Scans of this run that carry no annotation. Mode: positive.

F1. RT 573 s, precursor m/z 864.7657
864.7586, 100; 591.4951, 59; 577.5129, 28; 847.7345, 16; 565.4818, 14; 549.4873, 13; 551.5008, 8; 573.4827, 6;
593.5093, 4; 599.5034, 3

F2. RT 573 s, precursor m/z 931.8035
873.7101, 100; 931.7951, 69; 844.6712, 15; 184.0727, 9; 872.7036, 6; 59.0633, 2; 185.0743, 1

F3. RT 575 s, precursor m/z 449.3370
449.3389, 100; 59.0634, 68; 321.2081, 10; 350.3349, 5; 203.1810, 4; 287.2281, 3; 287.2436, 2; 245.2244, 2;
88.1158, 2

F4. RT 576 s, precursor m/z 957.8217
957.8170, 100; 870.6898, 18; 899.7267, 10; 874.7149, 2; 59.0626, 2; 184.0757, 2; 954.7314, 1; 872.6777, 1;
872.7190, 1; 897.6644, 1

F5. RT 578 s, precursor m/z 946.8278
888.7226, 100; 601.5136, 79; 859.6939, 58; 801.6782, 37; 491.3692, 37; 911.8004, 35; 493.3866, 32; 845.6755, 30;
783.6506, 25; 873.7076, 21

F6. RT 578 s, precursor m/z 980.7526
963.7180, 100; 980.7452, 11; 291.2325, 10; 655.5001, 9; 895.6951, 7; 429.0867, 7; 503.1075, 5; 355.0734, 4;
347.2545, 3; 898.7015, 3

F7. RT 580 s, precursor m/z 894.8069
597.4839, 100; 835.6154, 79; 877.7223, 74; 599.4988, 72; 711.6235, 46; 600.5034, 17; 601.5078, 17; 596.4739, 17;
577.5157, 16; 689.6401, 14

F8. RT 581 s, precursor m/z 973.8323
886.7229, 100; 872.7087, 70; 973.8321, 19; 184.0734, 10

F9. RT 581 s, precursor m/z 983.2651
983.2784, 100; 923.6649, 8; 429.1067, 5; 431.0815, 5; 900.7226, 5; 965.7372, 5; 281.0511, 4; 282.0440, 4;
896.7155, 4; 358.0682, 4

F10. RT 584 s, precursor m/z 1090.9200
1072.9039, 100; 1090.9102, 59; 628.5999, 14; 646.6096, 13; 264.2683, 3; 630.6152, 3; 648.6242, 2; 616.5991, 2;
664.6190, 2; 427.3061, 1

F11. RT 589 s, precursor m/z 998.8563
998.8590, 100; 563.5363, 19; 313.2734, 18; 537.5212, 18; 555.5348, 11; 535.5075, 9; 581.5493, 7; 553.5212, 6;
401.2893, 5; 427.3051, 5

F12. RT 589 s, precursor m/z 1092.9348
1092.9301, 100; 1074.9198, 97; 666.6366, 40; 1057.9149, 37; 1075.9230, 37; 648.6262, 30; 427.3044, 10; 630.6146, 10;
631.6190, 4; 264.2673, 3

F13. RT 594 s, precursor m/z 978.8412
978.8401, 100; 102.1291, 9; 100.1132, 5; 184.0720, 3; 600.5105, 2; 961.7225, 1; 925.7749, 1; 88.1158, 1;
847.6981, 1; 896.7079, 1

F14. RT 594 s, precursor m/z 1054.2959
1054.2875, 100; 355.0695, 11; 429.0937, 7; 626.6380, 5; 281.0519, 5; 503.1032, 4; 634.6364, 4; 341.0179, 3;
221.0838, 3; 652.6521, 3

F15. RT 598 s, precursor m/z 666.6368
648.6221, 100; 630.6171, 29; 264.2684, 28; 666.6398, 22; 618.6235, 11; 252.2676, 6; 282.2812, 4; 384.3813, 3

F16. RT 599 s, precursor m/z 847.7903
576.5048, 100; 574.4896, 64; 550.4895, 59; 575.5018, 53; 548.4750, 43; 549.4861, 34; 573.4858, 33; 602.5201, 25;
547.4709, 23; 830.7281, 22

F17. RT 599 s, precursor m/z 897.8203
880.7408, 100; 600.5025, 97; 599.4991, 71; 602.5164, 31; 598.4886, 30; 601.5180, 18; 597.4850, 17; 862.7329, 14;
263.2368, 8; 337.2732, 6

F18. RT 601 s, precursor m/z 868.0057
88.1136, 100; 89.1168, 26; 580.5295, 18; 578.5151, 18; 808.5828, 17; 579.5170, 12; 864.8773, 12; 594.5221, 10;
563.8019, 9; 850.7791, 9

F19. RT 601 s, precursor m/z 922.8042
905.7541, 100; 625.5146, 89; 576.5042, 72; 577.5088, 62; 601.5178, 46; 623.4983, 44; 599.4993, 41; 575.5007, 39;
649.5089, 24; 603.5254, 20

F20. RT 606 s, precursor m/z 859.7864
562.4887, 100; 842.7291, 84; 602.5206, 75; 576.5056, 65; 561.4863, 50; 586.4887, 46; 600.5032, 45; 560.4748, 40;
574.4883, 33; 601.5153, 32

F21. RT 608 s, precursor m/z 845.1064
184.0731, 100; 571.4759, 7; 573.4950, 7; 573.4692, 7; 575.4991, 7; 659.5867, 4; 577.5052, 4; 125.0013, 4;
599.5038, 4; 549.4818, 3

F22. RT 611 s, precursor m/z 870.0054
855.7483, 100; 184.0739, 96; 551.5111, 48; 599.5144, 40; 796.7222, 22; 782.5592, 22; 851.8098, 15; 587.4877, 12;
531.4790, 12; 852.7060, 7

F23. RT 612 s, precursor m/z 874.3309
576.5038, 100; 575.4991, 81; 600.5045, 71; 577.5096, 60; 601.5114, 59; 857.7464, 37; 574.4892, 36; 599.5005, 27;
602.5197, 25; 856.7434, 25

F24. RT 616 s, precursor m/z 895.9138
88.1130, 100; 575.5012, 40; 89.1165, 30; 577.5143, 28; 549.4861, 26; 551.5010, 23; 836.6136, 21; 603.5363, 18;
712.6125, 8; 892.9005, 7

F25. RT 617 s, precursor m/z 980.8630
184.0722, 100; 100.1128, 75; 895.7009, 75; 963.7097, 54; 963.6765, 47; 963.7330, 47; 281.0494, 45; 578.5215, 42;
635.5242, 38; 602.5173, 37

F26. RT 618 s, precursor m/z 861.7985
564.5018, 100; 588.5079, 89; 576.5071, 76; 562.4893, 65; 604.5378, 47; 602.5234, 45; 587.5014, 44; 563.4995, 41;
575.5023, 40; 578.5212, 37

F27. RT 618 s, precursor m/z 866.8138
866.8082, 100; 807.5834, 23; 683.6031, 10; 88.1132, 10; 184.0737, 9; 681.6154, 6; 586.4760, 5; 683.5865, 4;
593.4963, 4; 593.5229, 4

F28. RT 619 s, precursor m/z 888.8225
589.5132, 100; 591.5246, 72; 601.5106, 53; 603.5276, 50; 590.5239, 34; 871.7662, 32; 588.5044, 24; 602.5198, 20;
600.5048, 17; 615.5291, 9

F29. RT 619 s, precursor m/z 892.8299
892.8263, 100; 88.1139, 16; 577.5088, 2; 575.5017, 1; 832.7480, 1; 576.5177, 1; 578.5137, 1; 552.5143, 1;
857.7281, 1; 592.5133, 1

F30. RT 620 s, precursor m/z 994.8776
994.8851, 100; 88.1135, 20

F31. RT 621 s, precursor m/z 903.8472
603.5239, 100; 604.5287, 96; 602.5198, 55; 605.5386, 47; 606.5417, 37; 886.7827, 26; 601.5162, 13; 868.7731, 3;
900.9219, 2; 340.2914, 2

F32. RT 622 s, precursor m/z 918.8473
918.8417, 100; 613.8878, 21; 88.1135, 21; 614.8910, 14; 612.8832, 1; 858.7627, 1; 915.9025, 1; 602.5232, 1;
615.8906, 1

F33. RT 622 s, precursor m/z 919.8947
88.1132, 100; 614.8915, 74; 615.8990, 42; 613.8907, 31; 89.1158, 10; 916.8987, 3; 616.9069, 3

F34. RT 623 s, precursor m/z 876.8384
577.5114, 100; 603.5259, 90; 576.5052, 66; 602.5206, 65; 579.5232, 59; 578.5203, 56; 575.5007, 28; 859.7637, 24;
601.5181, 20; 605.5400, 13

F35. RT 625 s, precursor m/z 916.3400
916.3366, 100; 611.8750, 43; 612.8824, 38; 613.8901, 13; 601.5168, 4; 618.5529, 4; 616.5359, 4; 603.5293, 4;
610.8679, 3; 602.5259, 3

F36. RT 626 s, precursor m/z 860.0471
577.5180, 100; 603.5319, 70; 184.0719, 29; 562.5240, 23; 561.5203, 13; 602.5225, 12; 842.7548, 8; 841.7628, 7;
579.5313, 6; 575.4918, 6

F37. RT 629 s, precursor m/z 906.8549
606.5422, 100; 605.5396, 81; 607.5475, 64; 604.5338, 37; 889.8022, 9; 603.5322, 8; 74.0980, 5; 100.1132, 4;
608.5574, 3; 602.5193, 3

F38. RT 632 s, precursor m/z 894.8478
894.8414, 100; 88.1131, 20; 578.5256, 4; 689.6486, 3; 835.6262, 3; 577.5241, 3; 184.0716, 2; 577.4947, 2;
835.6008, 2; 711.6182, 2

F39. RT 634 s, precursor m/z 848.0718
576.5075, 100; 760.5865, 82; 575.5026, 72; 574.4870, 49; 184.0763, 31; 549.5003, 29; 550.4764, 28; 760.5557, 24;
548.4792, 22; 547.4785, 21

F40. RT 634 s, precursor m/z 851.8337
578.5214, 100; 577.5178, 56; 552.5059, 47; 551.5028, 27; 550.4907, 4; 580.5344, 3; 549.4859, 2; 834.7618, 2;
606.5532, 1; 239.2371, 1

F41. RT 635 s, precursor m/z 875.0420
575.5013, 100; 601.5172, 81; 577.5175, 67; 603.5337, 18; 184.0735, 11; 857.7535, 11; 689.6429, 3; 839.7469, 2;
573.4814, 2; 263.2369, 2

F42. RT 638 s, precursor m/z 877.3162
577.5165, 100; 603.5323, 87; 578.5206, 38; 575.5014, 38; 604.5369, 35; 579.5320, 28; 576.5053, 14; 580.5359, 11;
605.5477, 5; 859.7692, 3

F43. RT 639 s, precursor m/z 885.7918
885.7834, 100; 601.5161, 14; 603.5315, 10; 538.5220, 8; 537.5219, 5; 868.7790, 5; 612.5414, 4; 867.7734, 4;
605.5485, 2; 626.5209, 2

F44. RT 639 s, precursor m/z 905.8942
606.5480, 100; 605.5431, 81; 604.5338, 80; 603.5293, 52; 607.5562, 18; 608.5587, 15; 888.7999, 13; 632.5663, 12;
578.5198, 11; 602.5211, 11

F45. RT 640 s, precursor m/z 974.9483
102.1288, 100; 88.1136, 93; 873.7107, 15; 89.1166, 6; 971.7751, 5; 60.0839, 3; 100.1138, 3; 872.7036, 2

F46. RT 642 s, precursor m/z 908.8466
608.5587, 100; 607.5549, 98; 606.5458, 81; 609.5601, 66; 605.5410, 47; 604.5388, 19; 891.8083, 11; 563.5378, 9;
634.5739, 9; 626.5204, 8

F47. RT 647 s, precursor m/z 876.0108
576.5031, 100; 602.5212, 76; 578.5191, 67; 575.4980, 60; 601.5132, 35; 577.5187, 32; 604.5332, 22; 858.7617, 17;
788.6101, 15; 184.0725, 11

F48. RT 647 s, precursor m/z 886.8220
589.5526, 100; 587.5348, 69; 184.0729, 40; 869.7875, 36; 601.5148, 23; 599.4994, 10; 563.5387, 8; 591.5656, 8;
603.5311, 7; 613.5497, 7

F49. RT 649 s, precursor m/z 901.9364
602.5198, 100; 604.5342, 54; 601.5168, 52; 603.5318, 28; 184.0729, 23; 884.7745, 19; 600.5041, 4; 185.0767, 3;
866.7588, 2; 599.4995, 2

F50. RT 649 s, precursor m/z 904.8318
605.5443, 100; 603.5296, 97; 904.8251, 78; 607.5587, 36; 631.5615, 25; 577.5157, 16; 887.8009, 16; 575.5002, 14;
265.2518, 6; 901.9392, 5

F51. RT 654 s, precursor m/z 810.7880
537.5222, 100; 810.7843, 23; 551.5023, 15; 793.7577, 10; 792.6670, 6; 630.6159, 4; 565.5516, 3; 264.2672, 2;
751.5170, 1; 509.4904, 1

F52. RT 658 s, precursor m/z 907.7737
606.5506, 100; 605.5465, 74; 608.5652, 61; 607.5628, 44; 634.5824, 30; 578.5202, 16; 633.5786, 14; 580.5352, 11;
577.5180, 10; 579.5330, 7

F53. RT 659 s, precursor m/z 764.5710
764.5736, 100; 102.1293, 16; 623.4976, 14; 623.5269, 7; 184.0733, 5; 579.5452, 4; 579.5267, 3; 663.4557, 2;
186.0827, 1; 313.2818, 1

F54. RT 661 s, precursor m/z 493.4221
102.1286, 100; 103.1316, 33; 60.0829, 4; 420.2479, 1; 149.0175, 1; 88.1135, 1; 392.1781, 1

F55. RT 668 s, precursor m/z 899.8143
602.5198, 100; 600.5060, 65; 882.7568, 54; 601.5164, 47; 599.5036, 32; 184.0730, 9; 604.5342, 7; 864.7440, 4;
603.5310, 4

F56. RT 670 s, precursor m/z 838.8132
565.5530, 100; 838.8174, 30; 537.5241, 25; 821.8037, 10; 551.5054, 9; 579.5341, 9; 779.6036, 8; 655.5558, 4;
593.5911, 3; 791.5469, 3

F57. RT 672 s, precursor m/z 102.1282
102.1297, 100; 60.0482, 48; 60.0848, 40; 58.0685, 11; 74.0983, 9; 72.0832, 2; 59.9011, 2; 57.0725, 2;
53.0056, 1; 84.0842, 1

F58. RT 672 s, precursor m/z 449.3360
449.3410, 100; 59.0632, 39; 366.2126, 6; 102.1277, 5

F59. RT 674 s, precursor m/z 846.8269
575.4987, 100; 573.4849, 76; 549.4835, 72; 846.8294, 64; 549.5579, 61; 661.6163, 54; 184.0720, 45; 547.4731, 34;
573.5583, 31; 575.5704, 30

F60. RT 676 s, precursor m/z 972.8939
972.8875, 100; 673.6094, 18; 675.6252, 14; 601.5159, 14; 603.5348, 3; 955.8680, 2; 573.4825, 2; 88.1120, 2;
701.6399, 2; 677.6398, 2

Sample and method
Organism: Mus musculus
Run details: genotype: db/db; material: sciatic nerve; enos background: +/+; health: diabetic
Study: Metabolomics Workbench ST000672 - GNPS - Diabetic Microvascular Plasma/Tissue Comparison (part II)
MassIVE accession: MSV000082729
